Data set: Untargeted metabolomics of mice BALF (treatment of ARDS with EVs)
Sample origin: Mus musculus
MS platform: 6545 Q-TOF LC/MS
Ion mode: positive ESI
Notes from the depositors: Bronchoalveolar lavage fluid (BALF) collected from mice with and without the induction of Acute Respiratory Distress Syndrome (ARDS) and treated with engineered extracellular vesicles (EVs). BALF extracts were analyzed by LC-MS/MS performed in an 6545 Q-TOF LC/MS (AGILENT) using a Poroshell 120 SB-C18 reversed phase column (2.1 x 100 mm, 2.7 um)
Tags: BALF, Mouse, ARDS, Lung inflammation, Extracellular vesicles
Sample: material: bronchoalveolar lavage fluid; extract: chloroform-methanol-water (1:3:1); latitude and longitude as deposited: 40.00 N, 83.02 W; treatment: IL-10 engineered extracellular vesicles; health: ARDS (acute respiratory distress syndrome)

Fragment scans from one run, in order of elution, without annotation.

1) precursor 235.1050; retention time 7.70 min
<mass>112.961 118.016 122.063 126.945 131.016 134.942 135.067 136.931 145.022 147.041 147.918 160.965 167.985 170.014 171.068 178.954 185.025 189.043 190.102 216.948 217.134 235.102</mass>
<rel_int>832 292 239 479 234 809 1000 637 347 349 453 412 186 208 255 637 409 360 414 281 572 771</rel_int>

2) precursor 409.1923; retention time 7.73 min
<mass>145.053 153.056 219.113 249.934 283.079 288.121 291.023 303.117 312.258 327.077 337.068 337.840 345.839 351.981 354.880 365.152 365.998 366.088 373.150 384.038 391.196 409.196</mass>
<rel_int>28 44 31 52 34 43 28 30 31 30 38 40 69 36 50 35 34 31 40 83 154 1000</rel_int>

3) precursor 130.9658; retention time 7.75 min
<mass>56.941 70.982 84.960 86.938 86.973 102.998 121.941 130.965</mass>
<rel_int>69 105 1000 78 19 70 43 323</rel_int>

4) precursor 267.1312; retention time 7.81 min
<mass>181.077 207.028 207.060 212.921 220.961 222.082 234.827 234.910 234.955 234.980 235.010 235.052 235.933 236.024 248.969 251.008 257.913 259.054 267.134</mass>
<rel_int>53 47 26 34 18 26 40 71 45 11 15 13 23 15 25 59 6 6 1000</rel_int>

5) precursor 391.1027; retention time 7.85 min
<mass>84.082 177.054 179.030 183.061 191.069 197.042 199.037 215.054 217.049 229.031 232.011 266.042 269.043 291.027 316.316 330.148 333.008 345.102 359.044 359.180 373.096 391.102</mass>
<rel_int>44 58 63 57 42 85 283 161 56 49 46 48 57 69 101 68 53 73 47 54 118 1000</rel_int>

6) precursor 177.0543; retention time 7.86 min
<mass>77.036 78.044 84.960 85.001 89.018 89.038 97.065 98.987 102.962 105.031 117.034 119.058 128.964 130.986 132.994 134.037 134.941 145.029 149.061 161.062 173.029 177.058</mass>
<rel_int>29 46 1000 16 60 69 51 16 81 42 433 46 33 43 52 27 29 616 247 20 82 69</rel_int>

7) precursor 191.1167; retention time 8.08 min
<mass>91.055 98.987 111.961 112.139 131.012 144.917 173.072 173.123 176.044 191.115</mass>
<rel_int>247 112 26 15 51 137 313 15 94 1000</rel_int>

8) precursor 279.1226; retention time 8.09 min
<mass>61.036 145.077 184.862 191.102 196.858 214.873 214.914 218.921 219.013 219.059 242.994 246.908 246.935 247.045 247.091 248.114 260.908 260.947 260.985 261.140 263.057 279.123</mass>
<rel_int>21 14 19 17 23 15 17 17 20 15 16 40 50 28 12 12 17 10 26 13 13 1000</rel_int>

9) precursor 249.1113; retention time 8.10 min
<mass>56.964 69.071 98.985 146.037 147.086 155.022 156.887 167.094 171.016 188.981 189.091 191.066 191.094 198.943 205.089 208.899 212.855 218.054 230.935 231.070 231.978 249.111</mass>
<rel_int>266 360 117 224 141 359 135 177 200 188 215 375 189 266 337 276 126 290 146 127 175 1000</rel_int>

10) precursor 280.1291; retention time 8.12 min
<mass>71.095 82.035 135.013 135.092 151.076 159.883 185.085 185.889 215.948 216.859 226.931 230.982 248.011 248.966 255.919 262.021 262.916 262.932 262.977 263.101 271.948 280.129</mass>
<rel_int>8 47 21 14 28 14 28 37 20 79 23 73 56 113 39 32 13 8 26 37 43 1000</rel_int>

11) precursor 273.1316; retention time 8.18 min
<mass>95.085 140.072 140.096 140.112 140.132 143.081 154.023 170.116 177.055 181.069 194.117 197.047 209.049 209.115 214.122 229.014 231.069 241.071 241.091 254.838 264.022 273.133</mass>
<rel_int>1000 842 74 71 97 187 370 190 188 997 155 146 89 119 193 379 225 176 59 554 74 872</rel_int>

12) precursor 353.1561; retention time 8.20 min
<mass>81.035 113.004 119.083 129.102 186.092 206.058 212.076 233.053 244.897 253.081 254.199 265.141 293.125 295.936 296.845 302.890 307.111 307.136 317.119 317.887 339.099 353.158</mass>
<rel_int>146 112 105 105 95 142 99 304 107 89 122 160 86 104 135 172 97 95 90 140 88 1000</rel_int>
